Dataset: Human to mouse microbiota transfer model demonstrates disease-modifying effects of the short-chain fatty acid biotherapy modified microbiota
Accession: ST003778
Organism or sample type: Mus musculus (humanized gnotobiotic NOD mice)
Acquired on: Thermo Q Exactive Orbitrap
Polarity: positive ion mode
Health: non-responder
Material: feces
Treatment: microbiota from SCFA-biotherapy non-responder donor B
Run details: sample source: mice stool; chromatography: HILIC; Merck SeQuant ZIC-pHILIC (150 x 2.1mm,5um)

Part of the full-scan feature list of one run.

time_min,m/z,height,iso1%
13.20,400.172,1.5e6,-
13.21,239.151,4.5e6,-
13.21,390.107,2.7e6,-
13.21,274.188,2.7e6,-
13.21,413.073,1.3e6,-
13.23,190.119,3.4e6,-
13.23,408.118,2.6e6,-
13.23,259.140,1.1e6,-
13.23,451.192,1.0e6,-
13.24,357.179,4.3e6,-
13.24,197.090,2.6e6,-
13.24,301.103,2.5e6,-
13.24,244.118,1.6e6,-
13.24,172.068,1.4e6,-
13.24,259.113,1.4e6,-
13.24,311.123,1.3e6,-
13.24,246.061,1.1e6,-
13.26,301.152,2.6e6,-
13.26,180.078,1.5e6,-
13.26,283.128,1.0e6,-
13.27,336.129,1.2e6,-
13.27,233.064,1.1e6,-
13.29,362.144,3.5e6,-
13.30,290.150,1.2e6,-
13.30,187.624,1.2e6,-
13.32,256.093,2.5e6,-
13.32,286.177,1.5e6,-
13.32,332.096,1.3e6,-
13.32,376.122,1.1e6,-
13.33,316.159,1.6e6,-
13.33,262.092,1.4e6,-
13.33,387.188,1.3e6,-
13.35,267.135,4.5e6,22
13.35,374.240,3.5e6,-
13.35,194.103,2.8e6,-
13.35,329.147,1.4e6,-
13.35,340.187,1.1e6,-
13.36,246.182,2.9e6,-
13.36,310.114,2.7e6,-
13.36,380.182,2.4e6,-
13.36,285.157,1.5e6,-
13.38,428.142,2.4e6,-
13.38,253.155,1.7e6,-
13.38,217.155,1.5e6,-
13.38,246.134,1.2e6,-
13.39,192.124,5.2e6,-
13.39,319.151,3.1e6,-
13.39,347.157,2.1e6,-
13.39,232.082,1.8e6,-
13.39,465.256,1.0e6,-
13.41,281.112,1.5e6,-
13.42,297.120,2.3e6,-
13.42,314.146,1.9e6,-
13.42,401.168,1.4e6,-
13.42,386.166,1.3e6,-
13.44,255.146,4.1e6,-
13.44,211.606,2.1e6,-
13.44,292.153,1.6e6,-
13.45,296.100,4.1e6,-
13.45,318.081,1.4e6,-
13.45,351.129,1.3e6,-
13.47,464.253,3.4e6,-
13.47,351.158,2.0e6,-
13.47,268.104,1.3e6,-
13.48,149.129,2.3e6,-
13.48,265.128,1.1e6,-
13.48,401.203,1.1e6,-
13.50,370.198,5.2e6,-
13.50,355.150,1.0e6,-
13.51,323.183,4.5e6,19
13.51,274.104,4.0e6,15
13.51,278.143,1.8e6,-
13.51,272.161,1.2e6,-
13.53,261.128,3.2e6,-
13.53,296.161,3.0e6,-
13.53,436.241,1.6e6,-
13.55,325.176,2.4e6,-
13.55,346.197,1.8e6,-
13.55,335.145,1.7e6,-
13.55,189.124,1.7e6,-
13.55,371.201,1.2e6,-
13.55,339.155,1.2e6,-
13.55,304.164,1.1e6,-
13.56,275.161,2.1e6,-
13.56,357.165,1.7e6,-
13.56,211.058,1.3e6,-
13.56,219.135,1.2e6,-
13.56,354.203,1.1e6,-
13.59,360.166,3.8e6,-
13.59,259.103,2.8e6,-
13.59,308.121,1.3e6,-
13.61,304.150,4.5e6,-
13.61,407.166,3.8e6,-
13.61,364.199,3.3e6,-
13.61,307.101,2.3e6,-
13.61,399.138,1.3e6,-
13.62,336.092,1.8e6,-
13.62,331.651,1.2e6,-
13.62,168.051,1.1e6,-
13.65,365.155,1.1e6,-
13.67,248.125,3.3e6,-
13.67,168.092,2.0e6,-
13.67,335.162,1.8e6,-
13.67,168.065,1.5e6,-
13.67,326.172,1.5e6,-
13.67,252.145,1.1e6,-
13.68,303.119,5.1e6,12
13.68,377.155,3.0e6,-
13.68,150.077,2.2e6,-
13.68,135.056,1.6e6,-
13.68,132.066,1.4e6,-
13.68,509.262,1.0e6,-
13.68,112.040,1.0e6,-
13.70,164.092,3.4e6,-
13.70,212.041,1.5e6,-
13.70,122.024,1.1e6,-
13.71,95.060,2.0e6,-
13.71,184.072,1.9e6,-
13.71,245.125,1.8e6,-
13.71,244.130,1.7e6,-
13.73,240.098,1.9e6,-
13.73,294.182,1.5e6,-
13.73,360.071,1.3e6,-
13.74,286.054,3.7e6,-
13.74,348.071,2.8e6,-
13.74,384.213,1.6e6,-
13.74,168.096,1.1e6,-
13.76,214.072,5.4e6,-
13.76,264.072,4.4e6,12
13.76,138.055,2.0e6,-
13.76,288.121,1.8e6,-
13.76,287.088,1.0e6,-
13.77,376.172,1.8e6,-
13.79,378.177,2.3e6,-
13.79,169.074,2.3e6,-
13.79,375.176,1.7e6,-
13.79,350.171,1.1e6,-
13.80,332.133,3.8e6,-
13.80,210.040,1.7e6,-
13.80,300.167,1.5e6,-
13.80,242.133,1.4e6,-
13.82,314.136,2.2e6,-
13.82,304.139,1.7e6,-
13.82,458.188,1.5e6,-
13.82,388.160,1.4e6,-
13.83,254.114,1.3e6,-
13.85,253.111,3.8e6,-
13.85,187.108,2.7e6,-
13.85,121.069,1.5e6,-
13.85,362.208,1.1e6,-
13.85,310.150,1.0e6,-
13.86,226.071,5.3e6,-
13.86,173.093,1.6e6,-
13.86,365.106,1.5e6,-
13.86,351.228,1.1e6,-
13.88,230.114,2.9e6,-
13.88,224.093,1.6e6,-
13.88,291.119,1.1e6,-
13.90,178.108,1.9e6,-
13.90,476.236,1.5e6,-
13.90,302.122,1.1e6,-
13.91,217.069,5.0e6,-
13.91,132.102,4.6e6,-
13.91,417.198,4.0e6,23
13.91,322.176,3.8e6,-
13.91,313.176,3.3e6,12
13.91,294.106,2.7e6,-
13.91,421.183,1.5e6,-
13.91,300.192,1.3e6,-
13.91,227.139,1.3e6,-
13.91,362.157,1.1e6,-
13.91,257.125,1.1e6,-
13.91,398.195,1.0e6,-
13.93,316.150,4.0e6,17
13.93,329.132,1.2e6,-
13.93,220.130,1.0e6,-
13.93,392.166,1.0e6,-
13.94,191.103,2.0e6,-
13.94,312.156,1.2e6,-
13.94,358.134,1.0e6,-
13.96,373.173,5.4e6,-
13.96,90.055,3.0e6,-
13.96,258.133,2.5e6,-
13.96,283.165,2.1e6,-
13.96,205.069,1.2e6,-
13.97,226.083,2.1e6,-
13.97,212.113,1.4e6,-
13.99,162.113,1.4e6,-
13.99,235.101,1.2e6,-
14.00,232.118,3.8e6,-
14.00,208.611,2.8e6,17
14.00,86.060,1.2e6,-
14.00,322.139,1.1e6,-
14.03,416.155,1.1e6,-
14.05,178.072,2.4e6,-
14.05,393.150,2.2e6,-
14.05,271.141,1.1e6,-
14.05,217.617,1.1e6,-
14.06,218.103,2.6e6,-
14.06,434.225,2.0e6,-
14.06,344.156,1.6e6,-
14.06,261.145,1.5e6,-
14.06,369.188,1.1e6,-
14.08,347.181,2.0e6,-
14.08,314.124,1.3e6,-
14.08,420.162,1.2e6,-
14.08,219.603,1.1e6,-
14.09,278.064,4.0e6,-
14.09,368.156,2.6e6,-
14.09,416.215,1.6e6,-
14.11,382.171,2.3e6,-
14.11,319.163,1.4e6,-
14.11,220.061,1.0e6,-
14.12,246.109,2.9e6,-
14.12,227.064,1.7e6,-
14.14,219.134,4.7e6,-
14.14,326.171,1.4e6,-
14.14,492.227,1.3e6,-
14.15,130.098,5.4e6,-
14.15,209.093,3.2e6,-
14.15,276.193,3.1e6,-
14.15,263.124,2.4e6,-
14.15,409.182,1.6e6,-
14.15,382.197,1.2e6,-
14.15,399.177,1.2e6,-
14.15,335.145,1.1e6,-
14.17,474.174,2.6e6,25
14.17,245.075,1.9e6,-
14.17,294.167,1.5e6,-
14.18,223.093,3.3e6,-
14.18,277.104,3.3e6,-
14.18,245.114,2.4e6,-
14.18,406.219,1.8e6,-
14.18,210.098,1.7e6,-
14.20,188.092,1.5e6,-
14.20,237.117,1.0e6,-
14.22,233.064,1.7e6,-
14.22,341.171,1.6e6,-
14.22,278.088,1.3e6,-
14.22,379.151,1.3e6,-
14.22,345.165,1.3e6,-
14.22,215.053,1.0e6,-
14.23,233.114,2.5e6,-
14.23,353.171,1.8e6,-
14.23,241.119,1.5e6,-
14.23,258.218,1.2e6,-
14.25,313.138,2.1e6,-
14.25,154.098,1.5e6,-
14.25,296.117,1.5e6,-
14.26,426.199,1.3e6,-
14.28,271.129,2.4e6,-
14.28,386.192,2.0e6,-
14.29,278.150,2.9e6,-
14.29,285.157,1.8e6,-
14.29,423.224,1.1e6,-
14.29,133.032,1.1e6,-
14.29,150.059,1.0e6,-
14.31,430.183,1.2e6,-
14.32,220.082,3.3e6,-
14.32,174.088,2.3e6,-
14.32,391.183,1.2e6,-
14.32,401.167,1.1e6,-
14.32,403.135,1.1e6,-
14.34,379.183,4.2e6,-
14.34,228.051,3.8e6,-
14.34,302.170,3.4e6,-
14.34,273.108,2.9e6,-
14.34,190.119,2.3e6,-
14.34,150.076,1.5e6,-
14.34,325.176,1.1e6,-
14.34,312.130,1.1e6,-
14.35,311.161,3.0e6,-
14.35,318.131,2.8e6,-
14.35,225.116,2.3e6,-
14.35,389.168,2.2e6,-
14.35,333.166,1.8e6,-
14.35,323.145,1.2e6,-
14.35,394.209,1.0e6,-
14.37,365.182,2.2e6,-
14.37,321.130,1.3e6,-
14.38,264.072,3.8e6,-
14.38,384.214,3.2e6,22
14.38,359.157,1.9e6,-
14.38,466.230,1.8e6,-
14.38,486.183,1.1e6,-
14.40,226.072,4.9e6,-
14.40,352.187,1.8e6,-
14.40,332.161,1.5e6,-
14.40,237.097,1.0e6,-
14.40,88.039,1.0e6,-
14.41,212.054,5.1e6,13
14.41,256.093,4.1e6,14
14.41,309.129,3.8e6,-
14.41,330.104,1.8e6,-
14.41,327.155,1.7e6,-
14.41,302.154,1.6e6,-
14.41,490.218,1.3e6,-
14.41,337.213,1.0e6,-
14.43,172.061,3.5e6,-
14.43,398.203,1.9e6,-
14.43,277.090,1.9e6,-
14.43,202.072,1.6e6,-
14.43,255.098,1.3e6,-
14.44,279.156,2.0e6,-
14.46,367.171,1.3e6,-
14.47,159.077,5.2e6,-
14.47,329.171,3.1e6,-
14.47,236.186,2.7e6,-
14.47,249.145,2.5e6,-
14.47,204.143,1.8e6,-
14.47,161.092,1.4e6,-
14.47,247.129,1.3e6,-
14.47,218.066,1.2e6,-
14.47,419.177,1.2e6,-
14.49,457.252,3.9e6,-
14.49,324.156,1.5e6,-
14.50,432.173,1.8e6,-
14.50,440.217,1.4e6,-
14.50,254.124,1.3e6,-
14.50,333.142,1.1e6,-
14.50,434.166,1.0e6,-
14.52,446.152,4.0e6,22
14.52,250.093,1.7e6,-
14.52,222.134,1.7e6,-
14.52,313.115,1.7e6,-
14.52,262.092,1.0e6,-
14.53,251.112,5.4e6,-
14.53,268.103,4.4e6,-
14.53,125.076,4.0e6,-
14.53,560.711,1.8e6,-
14.53,371.181,1.5e6,-
14.53,300.130,1.3e6,-
14.55,421.146,2.1e6,-
14.55,218.114,1.5e6,-
14.55,317.194,1.5e6,-
14.57,90.055,4.4e6,-
14.58,110.071,3.3e6,-
14.58,165.088,2.6e6,-
14.58,228.098,1.6e6,-
14.58,561.214,1.3e6,-
14.60,208.072,2.8e6,-
14.60,304.139,1.4e6,-
14.60,234.109,1.1e6,-
14.60,311.123,1.1e6,-
14.60,355.187,1.1e6,-
14.61,253.119,3.4e6,-
14.61,431.166,1.8e6,-
14.63,292.139,2.6e6,-
14.63,272.112,1.8e6,-
14.63,178.108,1.6e6,-
14.64,343.198,2.2e6,-
14.64,133.080,1.2e6,-
14.66,129.066,4.0e6,-
14.66,427.183,3.0e6,-
14.66,166.087,1.7e6,-
14.66,364.188,1.5e6,-
14.66,194.103,1.1e6,-
14.67,176.075,1.6e6,-
14.67,230.103,1.4e6,-
14.67,385.124,1.2e6,-
14.67,293.171,1.1e6,-
14.67,406.194,1.1e6,-
14.69,180.087,3.4e6,-
14.69,266.070,1.8e6,-
14.69,398.193,1.7e6,-
14.69,266.171,1.4e6,-
14.69,529.262,1.4e6,-
14.69,385.172,1.2e6,-
14.70,203.103,3.7e6,-
14.70,241.130,1.9e6,-
14.70,344.198,1.3e6,-
14.70,91.058,1.0e6,-
14.72,266.100,1.9e6,-
14.72,448.194,1.4e6,-
14.72,148.044,1.3e6,-
14.73,270.119,1.3e6,-
14.73,309.166,1.0e6,-
14.75,373.161,2.1e6,-
14.75,280.103,1.2e6,-
14.75,490.215,1.0e6,-
14.76,278.124,5.1e6,-
14.76,148.071,1.6e6,-
14.78,298.177,2.3e6,-
14.78,318.150,1.8e6,-
14.78,257.113,1.5e6,-
14.78,505.226,1.2e6,-
14.78,533.283,1.0e6,-
14.79,94.062,3.4e6,-
14.79,249.117,1.7e6,-
14.81,410.166,4.5e6,20
14.81,331.126,3.9e6,20
14.81,315.154,2.9e6,-
14.81,380.155,1.2e6,-
14.81,266.076,1.1e6,-
14.82,267.098,3.7e6,-
14.82,247.093,2.2e6,-
14.82,254.150,1.3e6,-
14.82,398.166,1.2e6,-
14.82,393.188,1.0e6,-
14.84,586.283,1.3e6,-
